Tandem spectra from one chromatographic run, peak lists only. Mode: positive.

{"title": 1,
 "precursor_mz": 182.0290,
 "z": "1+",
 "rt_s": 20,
 "peaks": [[160.0135,11],[159.9691,9],[159.0130,100],[156.9974,7],[144.9974,15],[141.9584,5],[131.9741,19],[130.9818,20],[116.9663,14],[113.9639,31]]}

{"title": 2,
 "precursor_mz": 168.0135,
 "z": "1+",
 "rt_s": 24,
 "peaks": [[163.9792,4],[146.9953,13],[145.9997,11],[144.9974,100],[144.0013,5],[131.9836,5],[130.9818,55],[119.9510,4],[116.9664,16],[84.9602,8]]}

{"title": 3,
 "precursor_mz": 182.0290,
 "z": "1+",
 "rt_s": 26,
 "peaks": [[161.0091,4],[160.0134,11],[159.9690,7],[159.0130,100],[156.9974,7],[144.9974,15],[131.9740,14],[130.9818,19],[116.9663,14],[113.9639,22]]}

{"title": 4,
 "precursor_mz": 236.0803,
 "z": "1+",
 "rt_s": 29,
 "peaks": [[236.0800,41],[231.9370,17],[214.0886,17],[213.9223,100],[203.9382,21],[201.9224,19],[173.0831,16],[169.9355,16],[155.0702,31],[111.0456,18]]}

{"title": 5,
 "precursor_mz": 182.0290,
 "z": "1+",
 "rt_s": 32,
 "peaks": [[160.0134,10],[159.9687,31],[159.0130,93],[158.9768,18],[144.9973,15],[141.9586,16],[131.9741,65],[130.9818,37],[116.9663,20],[113.9639,100]]}

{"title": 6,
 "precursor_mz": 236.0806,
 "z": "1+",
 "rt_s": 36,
 "peaks": [[236.0804,28],[231.9333,15],[214.9275,11],[213.9224,100],[203.9414,23],[201.9228,22],[183.9150,15],[173.0835,12],[169.9328,18],[155.0702,23]]}

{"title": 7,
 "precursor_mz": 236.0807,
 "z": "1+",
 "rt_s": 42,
 "peaks": [[236.0804,35],[231.9328,24],[214.9260,10],[213.9224,100],[203.9386,26],[201.9255,23],[183.9145,17],[169.9324,21],[163.0294,12],[155.0700,27]]}

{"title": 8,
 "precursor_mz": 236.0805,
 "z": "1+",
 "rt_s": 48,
 "peaks": [[236.0802,26],[231.9369,16],[213.9224,100],[203.9382,25],[201.9224,22],[183.9118,15],[173.0833,11],[169.9349,19],[163.0300,9],[155.0702,22]]}

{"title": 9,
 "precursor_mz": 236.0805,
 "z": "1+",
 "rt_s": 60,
 "peaks": [[236.0808,24],[231.9369,15],[219.9365,14],[214.0888,11],[213.9225,100],[203.9384,21],[201.9226,22],[183.9149,15],[169.9327,23],[155.0703,21]]}

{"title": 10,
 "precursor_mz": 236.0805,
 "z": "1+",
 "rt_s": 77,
 "peaks": [[236.0800,34],[231.9330,19],[219.9363,12],[213.9224,100],[203.9385,22],[201.9226,23],[183.9148,14],[173.0831,12],[169.9350,20],[155.0703,25]]}

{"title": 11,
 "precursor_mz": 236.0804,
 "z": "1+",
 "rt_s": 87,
 "peaks": [[236.0840,22],[231.9331,22],[219.9328,15],[213.9223,100],[203.9381,25],[201.9223,23],[183.9145,11],[173.0805,16],[169.9326,26],[155.0701,31]]}

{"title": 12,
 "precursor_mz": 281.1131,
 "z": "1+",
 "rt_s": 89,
 "peaks": [[237.0880,45],[220.0815,16],[219.0760,100],[200.2029,8],[193.1000,31],[175.0516,20],[147.0568,9],[107.0717,32],[89.0611,44],[84.9606,11]]}

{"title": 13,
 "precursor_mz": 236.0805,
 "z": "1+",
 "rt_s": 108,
 "peaks": [[236.0803,29],[231.9333,15],[214.0885,11],[213.9223,100],[203.9415,15],[201.9226,25],[183.9147,14],[177.0570,13],[169.9327,23],[155.0702,29]]}

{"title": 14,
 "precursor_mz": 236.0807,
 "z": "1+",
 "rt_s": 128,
 "peaks": [[236.0802,42],[231.9335,20],[213.9225,100],[203.9381,27],[201.9226,20],[183.9148,15],[173.0831,17],[169.9325,23],[163.0287,10],[155.0703,41]]}

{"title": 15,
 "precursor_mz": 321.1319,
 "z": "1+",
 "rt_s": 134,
 "peaks": [[321.1318,100],[305.1620,2],[217.1070,21],[199.0986,2],[199.0502,2],[173.0807,15],[155.0703,10],[129.0557,2],[111.0452,5],[110.0728,2]]}

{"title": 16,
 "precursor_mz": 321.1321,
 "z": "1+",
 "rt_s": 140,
 "peaks": [[321.1317,100],[261.1347,1],[217.1067,12],[199.0971,1],[199.0478,6],[173.0808,5],[155.0724,5],[145.0748,1],[111.0455,2],[87.0448,1]]}

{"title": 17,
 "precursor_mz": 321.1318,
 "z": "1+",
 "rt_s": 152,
 "peaks": [[321.1320,100],[261.1359,2],[217.1068,30],[199.0504,2],[173.0811,15],[155.0724,16],[145.0749,2],[126.8373,2],[111.0454,8],[110.0726,3]]}

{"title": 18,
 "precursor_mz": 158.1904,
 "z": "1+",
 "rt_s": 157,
 "peaks": [[158.1902,100],[153.9557,28],[146.9612,53],[135.9453,30],[128.9507,53],[125.9610,15],[125.0026,69],[106.9922,21],[97.0080,28],[90.9481,15]]}

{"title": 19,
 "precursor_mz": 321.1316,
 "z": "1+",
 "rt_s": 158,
 "peaks": [[321.1319,100],[261.1337,4],[217.1104,49],[202.1088,3],[173.0807,29],[155.0706,22],[143.0956,5],[129.0562,4],[111.0455,13],[110.0729,4]]}

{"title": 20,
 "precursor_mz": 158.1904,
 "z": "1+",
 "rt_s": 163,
 "peaks": [[158.1902,100],[153.9557,17],[146.9612,31],[135.9453,16],[128.9508,32],[125.9611,10],[125.0026,38],[106.9922,12],[97.0080,15],[90.9481,9]]}

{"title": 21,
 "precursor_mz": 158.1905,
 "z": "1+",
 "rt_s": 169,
 "peaks": [[158.1902,100],[153.9558,15],[146.9612,28],[135.9453,14],[128.9508,29],[125.9611,9],[125.0026,39],[113.9638,8],[106.9922,11],[97.0080,15]]}

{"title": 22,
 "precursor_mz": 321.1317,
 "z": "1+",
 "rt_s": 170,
 "peaks": [[321.1314,100],[317.2378,3],[261.1365,6],[230.2479,4],[217.1104,68],[173.0833,34],[155.0702,30],[129.0556,4],[123.1183,3],[111.0453,12]]}

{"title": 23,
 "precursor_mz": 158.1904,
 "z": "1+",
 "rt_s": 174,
 "peaks": [[158.1902,100],[153.9558,23],[146.9612,42],[135.9453,23],[128.9508,44],[125.9611,15],[125.0026,61],[106.9922,19],[97.0080,24],[90.9481,12]]}

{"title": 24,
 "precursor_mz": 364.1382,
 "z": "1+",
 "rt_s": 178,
 "peaks": [[364.1375,100],[347.1125,18],[188.0809,9],[159.9958,2],[155.0716,3],[78.0026,2]]}

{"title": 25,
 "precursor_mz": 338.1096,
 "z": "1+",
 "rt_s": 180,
 "peaks": [[338.1097,100],[313.8185,4],[199.0497,14],[123.1177,5],[107.1277,4],[87.0448,4]]}

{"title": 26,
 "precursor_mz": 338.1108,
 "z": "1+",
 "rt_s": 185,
 "peaks": [[338.1105,100],[315.8924,3],[199.0474,18],[194.8371,2],[161.0712,3],[119.1431,2]]}

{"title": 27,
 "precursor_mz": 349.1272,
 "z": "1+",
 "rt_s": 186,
 "peaks": [[349.1267,100],[199.0503,1],[174.0741,1],[173.0684,14],[155.0718,1],[90.9781,1]]}

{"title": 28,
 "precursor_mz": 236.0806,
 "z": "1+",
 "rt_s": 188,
 "peaks": [[236.0810,58],[213.9225,100],[209.0727,29],[201.9250,31],[191.0618,58],[173.0832,32],[169.9347,23],[163.0289,18],[155.0723,65],[111.0454,29]]}

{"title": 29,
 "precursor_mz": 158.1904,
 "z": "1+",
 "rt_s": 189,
 "peaks": [[158.1902,100],[153.9557,34],[146.9612,62],[135.9453,37],[128.9508,65],[125.9611,19],[125.0026,86],[113.9639,17],[106.9922,26],[97.0080,37]]}

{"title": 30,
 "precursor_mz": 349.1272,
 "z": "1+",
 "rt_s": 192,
 "peaks": [[349.1267,100],[199.0510,1],[174.0722,2],[173.0685,15],[90.9779,1]]}

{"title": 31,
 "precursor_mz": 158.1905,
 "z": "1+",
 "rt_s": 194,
 "peaks": [[158.1902,100],[153.9558,19],[146.9612,31],[135.9453,17],[128.9508,34],[125.9610,10],[125.0026,46],[113.9639,9],[106.9922,15],[97.0080,18]]}

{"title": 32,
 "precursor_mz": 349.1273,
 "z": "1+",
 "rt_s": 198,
 "peaks": [[349.1269,100],[202.1102,4],[191.1254,1],[173.0708,12],[155.0713,1],[133.0349,1],[123.1177,2],[90.9781,5]]}

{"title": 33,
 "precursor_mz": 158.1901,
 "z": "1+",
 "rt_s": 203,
 "peaks": [[158.1902,80],[153.9558,36],[146.9612,64],[135.9453,33],[128.9508,63],[125.9611,22],[125.0026,100],[106.9922,27],[97.0080,41],[90.9491,18]]}

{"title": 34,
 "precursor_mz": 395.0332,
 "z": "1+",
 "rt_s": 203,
 "peaks": [[386.0588,13],[385.0483,100],[370.0321,11],[368.0470,4],[367.0382,40],[349.0326,4],[202.1104,4]]}

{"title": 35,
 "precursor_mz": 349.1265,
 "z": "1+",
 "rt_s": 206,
 "peaks": [[349.1266,100],[277.8792,2],[173.0711,16],[155.0717,2],[90.9780,11],[81.0718,2]]}

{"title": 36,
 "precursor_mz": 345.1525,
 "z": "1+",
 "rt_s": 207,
 "peaks": [[345.1510,100],[342.7211,5],[250.9406,6],[241.9588,5],[173.0825,18],[155.0715,13],[151.0883,8],[123.1176,7],[123.0928,8],[111.0456,6]]}

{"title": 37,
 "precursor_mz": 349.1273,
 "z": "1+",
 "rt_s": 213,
 "peaks": [[349.1266,100],[259.0502,3],[173.0708,11],[155.0713,4],[90.9778,8]]}

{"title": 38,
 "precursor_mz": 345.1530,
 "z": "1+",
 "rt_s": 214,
 "peaks": [[345.1516,100],[250.9420,6],[232.9306,5],[217.1081,6],[173.0823,7],[155.0724,15],[151.0882,8],[144.0531,3],[123.0930,15],[86.0300,4]]}

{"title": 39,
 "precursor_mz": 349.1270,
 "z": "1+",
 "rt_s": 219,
 "peaks": [[349.1266,100],[203.1118,3],[173.0707,14],[155.0720,3],[125.1060,2],[90.9780,14]]}

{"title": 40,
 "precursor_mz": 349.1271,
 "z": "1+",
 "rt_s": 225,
 "peaks": [[349.1268,100],[336.1260,3],[232.9309,3],[173.0689,18],[155.0719,4],[90.9780,12]]}

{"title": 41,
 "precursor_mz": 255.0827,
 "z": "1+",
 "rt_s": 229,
 "peaks": [[234.9561,5],[215.0934,4],[194.9440,4],[155.0719,7],[141.0728,3],[140.0681,100],[114.0925,3],[87.0452,3],[84.9609,4],[84.9560,3]]}

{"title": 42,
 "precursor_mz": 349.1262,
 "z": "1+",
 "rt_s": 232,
 "peaks": [[349.1266,100],[247.1579,3],[217.1107,4],[199.2477,3],[198.1364,3],[173.0710,13],[130.0135,2],[101.0611,10],[90.9781,14],[75.9860,2]]}

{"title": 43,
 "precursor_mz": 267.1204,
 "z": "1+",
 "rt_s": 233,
 "peaks": [[220.9077,59],[167.0827,52],[163.0952,55],[138.0839,49],[136.0626,67],[95.0868,47],[87.0454,100]]}

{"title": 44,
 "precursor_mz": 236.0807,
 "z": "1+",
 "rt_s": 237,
 "peaks": [[236.0807,86],[217.1096,12],[213.9258,100],[193.0994,23],[183.9137,23],[179.1085,13],[177.0564,21],[173.0834,35],[163.0289,20],[155.0701,57]]}

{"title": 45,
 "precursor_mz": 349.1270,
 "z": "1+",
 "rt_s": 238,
 "peaks": [[349.1263,100],[250.9427,4],[236.1988,3],[232.9305,4],[173.0705,18],[155.0720,3],[90.9781,15],[90.9729,3],[81.8771,3]]}

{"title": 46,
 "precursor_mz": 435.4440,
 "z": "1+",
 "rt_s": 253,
 "peaks": [[201.2405,13],[200.2371,100],[200.2117,3],[157.0772,5],[156.0759,6],[155.0701,13],[149.0251,7]]}

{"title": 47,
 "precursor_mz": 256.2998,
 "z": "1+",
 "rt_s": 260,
 "peaks": [[250.9380,44],[232.9276,42],[222.9471,15],[212.2406,36],[204.9362,19],[194.9524,12],[176.9387,24],[144.1744,21],[140.0700,100],[84.9603,20]]}

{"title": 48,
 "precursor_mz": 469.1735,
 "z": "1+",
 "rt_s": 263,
 "peaks": [[452.1798,31],[451.1808,41],[364.8466,25],[319.1175,67],[255.9782,26],[140.0693,31],[133.0665,100],[78.8829,23]]}

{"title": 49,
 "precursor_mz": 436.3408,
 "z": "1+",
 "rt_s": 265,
 "peaks": [[201.2405,16],[200.2370,100],[167.0353,4],[149.0253,23]]}

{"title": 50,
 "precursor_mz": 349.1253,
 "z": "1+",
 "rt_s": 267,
 "peaks": [[349.1266,100],[340.0499,3],[300.9182,4],[282.9072,3],[232.9297,4],[173.0699,7],[155.0705,3],[114.0926,3],[90.9780,15],[90.9730,3]]}

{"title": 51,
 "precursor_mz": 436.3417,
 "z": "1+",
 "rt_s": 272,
 "peaks": [[201.2434,18],[200.2370,100],[167.0358,4],[156.0762,3],[155.0716,6],[149.0231,40],[140.0698,3],[89.0607,3]]}

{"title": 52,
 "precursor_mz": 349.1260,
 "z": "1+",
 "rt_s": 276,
 "peaks": [[349.1271,100],[282.9088,6],[250.9408,6],[173.0697,6],[155.0734,3],[113.0610,13],[90.9773,22]]}

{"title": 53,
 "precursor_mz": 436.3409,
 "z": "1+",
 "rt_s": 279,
 "peaks": [[201.2411,23],[200.2370,100],[167.0363,5],[156.0749,7],[155.0720,13],[149.0236,48],[140.0691,5],[113.0609,6]]}

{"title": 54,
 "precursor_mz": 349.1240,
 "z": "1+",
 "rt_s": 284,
 "peaks": [[349.1267,100],[325.9449,3],[174.8437,3],[173.0692,8],[155.0723,4],[90.9780,19],[76.8848,3]]}

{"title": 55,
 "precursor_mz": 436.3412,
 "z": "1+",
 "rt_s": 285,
 "peaks": [[248.2365,3],[201.2436,18],[200.2371,100],[167.0348,4],[156.0746,4],[155.0717,8],[150.0292,4],[149.0234,41]]}

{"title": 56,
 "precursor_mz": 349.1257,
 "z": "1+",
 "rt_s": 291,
 "peaks": [[349.1269,100],[300.9206,3],[183.0388,3],[173.0704,18],[155.0716,6],[90.9771,23],[81.0707,4]]}

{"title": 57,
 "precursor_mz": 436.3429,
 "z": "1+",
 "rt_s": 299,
 "peaks": [[248.8021,4],[202.1084,4],[201.2426,9],[200.2371,100],[156.0751,6],[155.0722,15],[150.0284,4],[149.0253,43],[143.8777,3],[140.0694,4]]}

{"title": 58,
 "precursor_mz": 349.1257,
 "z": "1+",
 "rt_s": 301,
 "peaks": [[349.1266,100],[236.9926,3],[173.0704,13],[102.9136,2],[90.9771,19]]}

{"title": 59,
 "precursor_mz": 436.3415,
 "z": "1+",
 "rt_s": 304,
 "peaks": [[430.2544,5],[409.8607,5],[348.9647,4],[201.2436,19],[200.2371,100],[157.0773,5],[156.0751,7],[155.0723,17],[149.0252,41],[140.0697,7]]}

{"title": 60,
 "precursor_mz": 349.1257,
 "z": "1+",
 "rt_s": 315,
 "peaks": [[349.1263,100],[300.9193,3],[293.2954,3],[173.0840,4],[173.0707,12],[168.1501,3],[155.0719,4],[111.0452,4],[95.0866,3],[90.9781,13]]}

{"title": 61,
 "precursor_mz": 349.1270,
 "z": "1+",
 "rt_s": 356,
 "peaks": [[349.1268,100],[304.2655,3],[291.8217,3],[262.1366,3],[173.0702,12],[161.9168,2],[90.9781,15]]}

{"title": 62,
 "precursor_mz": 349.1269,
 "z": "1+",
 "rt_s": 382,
 "peaks": [[349.1267,100],[345.2004,15],[327.1902,28],[303.2339,4],[303.1978,3],[173.0701,5],[133.0873,3],[90.9780,14],[90.9731,3],[89.0610,3]]}

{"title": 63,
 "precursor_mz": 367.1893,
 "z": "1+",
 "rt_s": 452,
 "peaks": [[339.1678,63],[323.1581,36],[321.1568,100],[303.1509,77],[189.0055,77],[177.0079,54],[174.9904,79],[173.0109,51],[151.0884,36],[116.9735,47]]}

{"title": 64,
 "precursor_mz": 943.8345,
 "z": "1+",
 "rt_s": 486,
 "peaks": [[271.3184,19],[270.3151,100],[270.2744,3],[201.2435,3],[200.2371,22]]}

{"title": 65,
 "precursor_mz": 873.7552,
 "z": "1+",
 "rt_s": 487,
 "peaks": [[270.3151,16],[201.2406,13],[200.2371,100]]}

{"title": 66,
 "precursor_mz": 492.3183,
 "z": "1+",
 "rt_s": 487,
 "peaks": [[475.2984,15],[420.2386,12],[419.2342,40],[364.1751,25],[363.1714,100],[363.1296,5],[308.1182,14],[307.1088,66],[251.0462,50],[155.0712,5]]}

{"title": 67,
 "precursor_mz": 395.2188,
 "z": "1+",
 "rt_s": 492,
 "peaks": [[367.1984,47],[349.1878,97],[333.1727,35],[331.1773,95],[189.0055,100],[177.0079,56],[174.9901,89],[173.0105,63],[158.9949,35],[116.9720,47]]}

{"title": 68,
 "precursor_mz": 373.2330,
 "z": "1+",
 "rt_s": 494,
 "peaks": [[373.2320,24],[328.2294,22],[327.2265,100],[327.1896,4],[90.9771,64]]}

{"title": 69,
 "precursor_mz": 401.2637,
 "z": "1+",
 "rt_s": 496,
 "peaks": [[356.2617,29],[355.2579,100],[355.1931,4],[339.2942,8],[157.0154,4],[146.9818,4],[129.0196,10],[123.9661,9],[90.9771,57],[89.0609,4]]}

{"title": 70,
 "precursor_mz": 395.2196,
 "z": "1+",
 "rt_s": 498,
 "peaks": [[367.1985,37],[349.1882,86],[333.1795,35],[331.1775,94],[203.0210,33],[189.0056,100],[177.0080,59],[174.9923,79],[173.0106,68],[116.9721,38]]}

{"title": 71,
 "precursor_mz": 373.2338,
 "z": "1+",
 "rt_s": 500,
 "peaks": [[373.2393,22],[328.2311,26],[327.2268,100],[311.2628,4],[130.1604,4],[97.1020,4],[95.0866,5],[90.9771,72],[83.0866,4]]}

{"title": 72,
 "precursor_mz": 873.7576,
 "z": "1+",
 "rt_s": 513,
 "peaks": [[271.3189,3],[270.3151,17],[201.2405,13],[200.2371,100],[103.0768,4]]}

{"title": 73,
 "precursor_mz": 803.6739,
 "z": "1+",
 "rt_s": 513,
 "peaks": [[201.2406,15],[200.2371,100],[130.1607,15],[103.0768,6]]}

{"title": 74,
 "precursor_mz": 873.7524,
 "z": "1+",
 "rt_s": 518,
 "peaks": [[270.3153,17],[201.2406,14],[200.2371,100],[103.0769,6]]}

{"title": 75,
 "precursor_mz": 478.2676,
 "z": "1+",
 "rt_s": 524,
 "peaks": [[433.2050,27],[331.7533,4],[228.8661,4],[200.2405,17],[155.0707,33],[98.9845,100],[90.9774,4],[89.0612,6]]}

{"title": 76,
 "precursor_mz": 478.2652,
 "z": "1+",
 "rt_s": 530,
 "peaks": [[434.2148,5],[433.2058,27],[389.1890,4],[242.2856,4],[217.1092,8],[200.2401,15],[173.0835,7],[155.0724,29],[110.0729,4],[98.9856,100]]}

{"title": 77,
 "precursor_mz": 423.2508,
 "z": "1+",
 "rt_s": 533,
 "peaks": [[395.2299,33],[377.2200,79],[359.2089,100],[203.0215,31],[191.0239,27],[189.0055,89],[177.0055,47],[174.9902,74],[173.0106,49],[116.9722,27]]}

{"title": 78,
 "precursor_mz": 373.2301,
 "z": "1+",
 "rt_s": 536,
 "peaks": [[373.2331,27],[328.2297,28],[327.2266,100],[327.1903,5],[95.0870,3],[90.9771,55]]}

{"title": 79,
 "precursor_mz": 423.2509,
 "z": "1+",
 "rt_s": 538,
 "peaks": [[377.2194,81],[361.2039,30],[359.2088,100],[341.1982,33],[203.0211,34],[189.0055,91],[177.0079,48],[174.9900,81],[173.0106,51],[116.9721,31]]}

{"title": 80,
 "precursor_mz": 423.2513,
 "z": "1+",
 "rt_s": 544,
 "peaks": [[395.2297,30],[377.2197,73],[359.2083,100],[203.0208,30],[189.0055,93],[177.0079,46],[174.9900,78],[173.0107,51],[158.9971,30],[116.9734,32]]}

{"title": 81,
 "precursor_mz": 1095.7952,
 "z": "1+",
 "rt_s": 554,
 "peaks": [[1095.7867,100],[309.2779,42],[297.2833,4],[269.2473,51],[147.1015,24],[147.0477,4],[133.0871,4],[103.0757,93],[89.0612,11],[87.0455,4]]}

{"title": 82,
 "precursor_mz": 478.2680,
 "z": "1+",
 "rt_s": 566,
 "peaks": [[433.2134,8],[343.2265,8],[313.1429,7],[265.9115,6],[206.0572,6],[201.2435,9],[200.2401,29],[155.0721,22],[98.9846,100],[85.0771,6]]}

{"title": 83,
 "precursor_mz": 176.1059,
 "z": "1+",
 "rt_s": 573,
 "peaks": [[176.1058,67],[161.0820,12],[136.0864,22],[136.0742,14],[135.0790,100],[135.0667,20],[134.0712,62],[95.0608,35],[94.0530,19],[82.0531,44]]}

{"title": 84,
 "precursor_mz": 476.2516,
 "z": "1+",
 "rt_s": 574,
 "peaks": [[445.4126,5],[434.2176,6],[433.2047,37],[389.1851,8],[217.1093,8],[201.2433,20],[200.2373,100],[173.0828,13],[155.0722,59],[87.0929,5]]}

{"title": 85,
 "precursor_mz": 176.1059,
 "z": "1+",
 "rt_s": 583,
 "peaks": [[176.1057,72],[161.0820,10],[136.0861,17],[135.0790,100],[135.0668,14],[134.0712,53],[108.0684,10],[95.0608,27],[94.0530,15],[82.0531,39]]}

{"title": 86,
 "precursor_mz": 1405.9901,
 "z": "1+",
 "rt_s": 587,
 "peaks": [[1405.9856,100],[1149.9501,2],[1123.7336,3],[1057.7175,2],[910.7941,2],[873.5253,2],[309.2802,3],[147.1024,8],[103.0757,31],[89.0601,3]]}

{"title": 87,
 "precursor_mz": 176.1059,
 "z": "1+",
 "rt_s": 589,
 "peaks": [[176.1057,68],[161.0820,9],[153.0894,8],[136.0859,13],[135.0791,100],[134.0713,48],[108.0685,9],[95.0608,21],[94.0530,15],[82.0531,34]]}

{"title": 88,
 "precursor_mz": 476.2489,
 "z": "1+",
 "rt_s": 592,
 "peaks": [[433.2065,31],[217.1100,10],[201.2438,19],[200.2372,100],[187.1319,4],[173.0824,6],[155.0703,45],[111.0458,4],[98.9856,20],[85.0772,5]]}

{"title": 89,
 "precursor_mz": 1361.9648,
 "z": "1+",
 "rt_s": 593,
 "peaks": [[1361.9614,100],[1080.7097,3],[1079.7134,6],[311.2859,1],[310.2832,2],[309.2822,3],[147.1025,3],[133.0866,1],[103.0757,13],[89.0605,1]]}

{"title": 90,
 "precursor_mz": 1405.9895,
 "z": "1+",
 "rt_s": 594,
 "peaks": [[1405.9865,100],[1129.8365,2],[1123.7410,7],[336.2361,2],[310.2831,2],[309.2807,3],[147.1023,4],[140.9267,2],[103.0757,27],[89.0602,2]]}

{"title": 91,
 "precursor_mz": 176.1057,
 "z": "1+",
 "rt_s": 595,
 "peaks": [[176.1057,63],[161.0819,8],[136.0857,13],[135.0791,100],[134.0713,51],[108.0685,8],[95.0608,22],[94.0530,17],[93.0452,8],[82.0531,31]]}

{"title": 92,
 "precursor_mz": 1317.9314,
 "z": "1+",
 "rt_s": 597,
 "peaks": [[1317.9346,100],[1036.6809,2],[1035.6719,4],[359.0311,1],[311.2898,1],[310.2843,2],[309.2786,4],[147.1024,3],[103.0756,11],[89.0606,1]]}

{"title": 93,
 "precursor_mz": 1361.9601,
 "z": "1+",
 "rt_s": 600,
 "peaks": [[1361.9606,100],[1167.0148,1],[1080.7140,2],[1079.7031,2],[1042.2488,1],[386.1614,1],[310.2835,2],[309.2796,1],[147.1024,5],[103.0756,22]]}

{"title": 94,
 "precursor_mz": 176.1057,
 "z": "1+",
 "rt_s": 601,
 "peaks": [[176.1057,59],[161.0820,9],[136.0863,17],[136.0743,9],[135.0791,100],[135.0669,13],[134.0713,55],[95.0608,26],[94.0530,17],[82.0531,33]]}

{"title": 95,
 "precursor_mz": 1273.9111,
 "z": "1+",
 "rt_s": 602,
 "peaks": [[1273.9088,100],[992.6630,2],[991.6490,4],[311.2870,2],[310.2826,3],[309.2784,2],[147.1016,2],[103.0756,11],[95.0167,1],[89.0604,1]]}

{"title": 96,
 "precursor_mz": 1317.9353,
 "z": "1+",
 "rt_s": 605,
 "peaks": [[1317.9354,100],[1216.7754,2],[1090.1730,2],[1036.6857,6],[265.1216,2],[147.1024,9],[147.0474,2],[103.0756,40],[95.0166,3],[89.0604,6]]}

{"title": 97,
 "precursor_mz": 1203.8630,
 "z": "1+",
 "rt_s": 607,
 "peaks": [[1203.8661,100],[299.0614,3],[225.0430,3],[167.0563,3],[147.1015,12],[147.0475,3],[103.0757,65],[95.0165,5],[91.0582,7],[89.0605,6]]}

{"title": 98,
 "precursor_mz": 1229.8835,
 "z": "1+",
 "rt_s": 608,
 "peaks": [[1229.8823,100],[948.6321,2],[947.6295,3],[311.2898,1],[310.2880,2],[309.2846,2],[147.1015,2],[147.0484,1],[103.0757,8],[89.0608,1]]}

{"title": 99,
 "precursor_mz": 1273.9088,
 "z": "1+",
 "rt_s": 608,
 "peaks": [[1273.9089,100],[992.6583,2],[991.6516,3],[311.2880,2],[310.2847,2],[309.2813,2],[147.1022,2],[103.0757,9],[89.0607,1]]}

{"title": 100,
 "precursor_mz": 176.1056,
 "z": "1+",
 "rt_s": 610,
 "peaks": [[176.1057,62],[161.0819,9],[136.0860,15],[135.0791,100],[134.0712,54],[108.0685,9],[95.0608,23],[94.0530,16],[93.0452,8],[82.0531,32]]}

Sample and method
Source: Homo sapiens
Acquired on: Q Exactive
Preparation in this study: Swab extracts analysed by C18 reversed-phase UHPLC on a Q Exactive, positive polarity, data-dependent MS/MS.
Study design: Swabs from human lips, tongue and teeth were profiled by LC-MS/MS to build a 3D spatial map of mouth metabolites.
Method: C18 RP-UHPLC, Q Exactive, positive mode
Material: mouth swab
Dataset: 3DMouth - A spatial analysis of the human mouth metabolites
